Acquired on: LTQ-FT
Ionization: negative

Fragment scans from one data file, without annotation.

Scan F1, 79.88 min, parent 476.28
279.22 999

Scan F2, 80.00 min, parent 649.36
227.09 38
228.03 52
253.12 113
257.05 79
258.10 46
275.19 25
293.17 188
296.12 285
297.18 42
309.15 292
310.23 478
325.13 29
341.20 77
355.35 38
377.24 87
391.32 49
416.21 62
421.21 194
424.27 43
433.16 52
438.22 123
450.27 198
459.63 75
460.25 502
468.21 87
495.34 71
587.42 53
605.38 100
631.31 999

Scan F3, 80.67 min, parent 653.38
235.12 51
287.08 33
305.08 51
397.10 999
415.19 343

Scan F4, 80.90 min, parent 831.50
240.98 120
255.20 415
277.21 142
297.00 113
315.00 33
391.22 371
409.08 27
413.24 73
553.29 999
571.35 175
575.33 190
770.46 45

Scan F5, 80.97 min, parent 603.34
178.99 24
279.24 413
293.39 34
321.12 36
323.15 290
341.10 999

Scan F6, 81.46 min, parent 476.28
279.24 999

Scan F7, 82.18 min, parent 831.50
241.04 125
255.14 437
277.19 228
297.03 145
389.21 35
391.29 559
413.32 70
551.40 30
553.36 999
569.31 27
571.27 255
575.39 237
593.48 29
770.34 48

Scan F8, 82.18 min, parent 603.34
279.24 375
293.23 21
321.14 42
323.15 279
341.19 999

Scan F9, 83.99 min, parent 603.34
279.26 999
323.10 777
341.18 116

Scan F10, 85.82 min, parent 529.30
230.99 30
249.02 321
267.07 132
279.22 999
469.40 25
511.21 188

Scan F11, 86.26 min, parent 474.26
152.90 999
171.00 237
382.25 78
400.32 864

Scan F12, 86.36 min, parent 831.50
240.99 141
255.21 460
277.29 162
297.15 129
315.17 23
391.27 430
409.06 23
413.21 122
553.34 999
571.39 165
575.26 156
593.50 22
770.58 40
